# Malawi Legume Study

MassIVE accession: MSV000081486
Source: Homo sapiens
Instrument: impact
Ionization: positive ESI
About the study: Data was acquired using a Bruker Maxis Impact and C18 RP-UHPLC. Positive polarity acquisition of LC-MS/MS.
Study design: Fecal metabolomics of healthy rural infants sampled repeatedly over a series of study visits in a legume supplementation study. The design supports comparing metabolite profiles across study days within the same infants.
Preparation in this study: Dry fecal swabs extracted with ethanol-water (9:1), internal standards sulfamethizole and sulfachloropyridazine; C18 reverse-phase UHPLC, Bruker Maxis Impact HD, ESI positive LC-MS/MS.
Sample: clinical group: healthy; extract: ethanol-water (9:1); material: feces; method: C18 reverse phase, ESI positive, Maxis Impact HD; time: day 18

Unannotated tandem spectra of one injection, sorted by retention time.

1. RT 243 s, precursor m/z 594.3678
592.3190/30, 591.3198/53, 567.5054/8, 475.1637/10, 467.2362/13, 466.2288/12, 426.1308/7, 344.1726/14, 343.1657/100, 299.1450/7, 204.0869/25, 186.0752/14, 164.0712/9, 126.0529/13

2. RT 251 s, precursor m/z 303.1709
303.1735/100, 301.1568/12, 285.1278/11, 246.1352/13, 244.1548/19, 243.1484/63, 242.1375/9, 239.8664/9, 227.9516/9, 180.0997/16, 166.0941/9, 152.0688/9, 148.0753/22, 121.0886/13

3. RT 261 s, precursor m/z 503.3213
503.3219/100, 463.1227/10, 447.2960/10, 427.0284/9, 395.1176/12, 346.8816/10, 318.7455/10, 279.2436/13, 275.1584/9, 271.1414/10, 264.9226/9, 207.0326/9, 143.0852/9, 136.9144/10

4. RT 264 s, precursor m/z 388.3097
388.3109/100, 386.2829/26, 386.2062/9, 386.1527/9, 353.2512/10, 350.0853/10, 348.1144/9, 338.6801/11, 323.9203/11, 303.1920/11, 284.1083/9, 166.0840/14, 144.1044/14, 100.0813/11

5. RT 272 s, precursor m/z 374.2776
374.2786/11, 356.2658/36, 355.2637/100, 337.2554/9, 319.2419/5, 254.2007/9, 245.1533/6, 239.1812/13, 227.1785/9, 213.1620/7, 199.1496/11, 185.1313/9, 145.1018/7, 119.0876/5

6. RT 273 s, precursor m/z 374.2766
357.2739/5, 356.2691/24, 355.2625/100, 337.2546/6, 273.1858/5, 254.1999/5, 247.1699/6, 239.1791/7, 227.1774/8, 213.1647/7, 187.1458/4, 171.1174/5, 159.1139/5, 145.1011/10

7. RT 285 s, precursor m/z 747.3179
744.2242/12, 596.8376/10, 585.2794/33, 488.6773/12, 464.2170/17, 462.1982/46, 461.1927/100, 300.1411/23, 299.1389/93, 289.1506/12, 271.1465/17, 241.1328/11, 225.1001/17, 180.1020/16

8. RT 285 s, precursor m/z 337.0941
330.2039/33, 315.9197/29, 308.7306/34, 293.1310/32, 289.2322/30, 264.0718/38, 222.0473/33, 218.0818/30, 216.9771/32, 196.1367/43, 180.0999/100, 146.0269/41, 96.0465/29, 75.0500/32

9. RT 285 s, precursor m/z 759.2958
757.3626/13, 655.1489/12, 585.2681/15, 584.2600/41, 583.2541/76, 475.1749/58, 464.2273/25, 300.1471/29, 299.1375/100, 297.1275/71, 269.1300/16, 241.1387/11, 187.0817/16, 180.1041/15

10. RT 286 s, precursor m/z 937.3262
937.3364/21, 935.3312/13, 762.3093/4, 761.3144/10, 759.3058/5, 583.2665/16, 476.1764/26, 475.1758/80, 475.0998/5, 300.1416/21, 299.1393/100, 297.1221/6, 274.8441/4, 271.1430/4

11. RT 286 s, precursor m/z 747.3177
674.3902/10, 585.2656/21, 541.1967/9, 462.1962/12, 461.1911/57, 461.1492/11, 443.1814/9, 300.1403/30, 299.1392/100, 254.1150/10, 241.1331/16, 200.9430/13, 195.0720/11, 126.0375/12

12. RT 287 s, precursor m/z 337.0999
333.9324/68, 329.1690/70, 324.1158/62, 321.1022/76, 307.0596/89, 263.1407/76, 241.9994/62, 214.0346/73, 194.9996/81, 183.0156/100, 181.0887/87, 161.0663/84, 154.0340/95, 108.0367/62

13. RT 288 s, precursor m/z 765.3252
763.3190/7, 641.2501/6, 640.2443/19, 589.2976/9, 476.1747/33, 475.1716/82, 465.2165/6, 464.2189/26, 303.1711/22, 301.1556/7, 300.1424/18, 299.1390/100, 297.1234/8, 180.1014/20

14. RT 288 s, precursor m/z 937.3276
937.3262/17, 935.3268/20, 762.3128/7, 761.3041/12, 584.2593/7, 583.2482/10, 477.1788/6, 476.1808/15, 475.1725/81, 301.1514/5, 300.1440/15, 299.1407/100, 297.1272/9, 241.1307/9

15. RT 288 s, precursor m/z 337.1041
337.1049/100, 333.8731/4, 331.2099/5, 316.1541/5, 304.1778/6, 304.1119/6, 278.9484/4, 263.7288/10, 228.1029/4, 215.0261/4, 207.0219/4, 143.0607/5, 129.0823/4, 91.0496/5

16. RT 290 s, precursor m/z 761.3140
759.2906/7, 640.2543/8, 583.2573/16, 476.1706/6, 475.1743/55, 464.2148/10, 303.1714/12, 303.1427/5, 301.1489/6, 300.1443/10, 299.1391/100, 297.1245/14, 286.1271/5, 180.1009/18

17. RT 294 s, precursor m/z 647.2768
647.2733/100, 576.6711/9, 515.1129/8, 398.0544/12, 337.1125/8, 320.1100/8, 317.1210/9, 316.0630/9, 300.1496/13, 299.1404/42, 268.1076/12, 254.0850/8, 243.0321/8, 195.0963/10

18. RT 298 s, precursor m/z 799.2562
732.7355/14, 704.2988/13, 645.2592/27, 643.2448/13, 642.2343/19, 641.2299/100, 624.2270/17, 623.2283/26, 523.0239/14, 361.1089/21, 356.1012/16, 355.0997/38, 338.0899/18, 337.0916/17

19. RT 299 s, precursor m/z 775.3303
775.3257/35, 771.3200/13, 720.2783/11, 670.4450/11, 509.0293/12, 475.1628/11, 355.0948/16, 327.1726/21, 315.1660/13, 314.1559/31, 313.1557/100, 300.1646/10, 299.1343/37, 285.1219/11

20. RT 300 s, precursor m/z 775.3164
601.2603/9, 599.2906/21, 539.3778/10, 538.6310/9, 476.1930/15, 475.1742/18, 473.0241/13, 364.6861/10, 314.1580/21, 313.1545/100, 299.1387/53, 224.1168/9, 212.1296/10, 140.0715/9

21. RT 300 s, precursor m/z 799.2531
665.2668/12, 648.3115/11, 645.2763/28, 643.2346/39, 642.2371/32, 641.2307/100, 623.2215/25, 605.5248/10, 474.0552/18, 355.0972/75, 344.0890/13, 337.0871/18, 299.1441/15, 160.9880/10

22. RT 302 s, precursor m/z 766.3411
763.3214/4, 641.2616/5, 640.2531/7, 477.1794/10, 476.1751/29, 475.1709/53, 465.2151/4, 464.2214/11, 301.1490/14, 300.1422/39, 299.1400/100, 297.1278/5, 241.1347/5, 225.1039/5

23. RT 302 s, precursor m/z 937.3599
935.3323/8, 761.3037/16, 759.2766/5, 584.2556/6, 583.2703/7, 477.1750/8, 476.1822/20, 475.1732/100, 475.1155/6, 300.1412/13, 299.1405/100, 297.1249/5, 271.1493/5, 241.1335/8

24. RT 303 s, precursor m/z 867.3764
865.7791/13, 845.5499/11, 692.4897/11, 661.9731/10, 641.2225/10, 640.3337/10, 568.9708/10, 454.1671/33, 453.1677/100, 439.0037/10, 438.2065/11, 437.1908/22, 399.1180/9, 134.9488/11

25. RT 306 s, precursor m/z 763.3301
761.3052/3, 585.2715/2, 477.1792/2, 476.1741/17, 475.1734/53, 464.2167/3, 301.1516/3, 300.1440/18, 299.1396/100, 297.1210/2, 271.1478/4, 241.1346/4, 239.1170/4, 225.0996/2

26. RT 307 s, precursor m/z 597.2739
597.2746/100, 595.2848/12, 533.6530/7, 526.0831/7, 475.0915/6, 341.2986/12, 311.1414/16, 299.1383/15, 297.1192/15, 269.1263/8, 213.0083/6, 210.1180/6, 208.0700/14, 121.0598/7

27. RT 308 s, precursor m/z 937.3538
935.3163/6, 761.3162/6, 584.2453/4, 583.2492/8, 476.1771/18, 475.1712/100, 388.9697/3, 301.1469/7, 300.1411/9, 299.1394/82, 297.1289/9, 287.1395/5, 271.1454/5, 241.1324/12

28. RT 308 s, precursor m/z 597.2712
597.2679/100, 595.2870/8, 523.2375/6, 463.2176/6, 355.3035/7, 341.3098/10, 337.2740/13, 311.1360/13, 299.1346/6, 297.1210/30, 238.1148/7, 225.1017/12, 208.0530/8, 98.9848/6

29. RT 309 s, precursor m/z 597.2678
597.2706/100, 595.2762/14, 559.0269/8, 477.1799/11, 456.0171/9, 312.1432/10, 311.1385/19, 310.8777/9, 299.1392/13, 297.1241/49, 297.0980/16, 286.3531/8, 285.1151/9, 131.0385/10

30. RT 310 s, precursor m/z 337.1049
337.1031/100, 335.2217/6, 329.1226/10, 319.1122/9, 314.1803/8, 275.1276/7, 267.1200/9, 219.0152/8, 188.0920/8, 179.0591/7, 151.0779/8, 147.1119/7, 136.0033/6, 120.0854/7
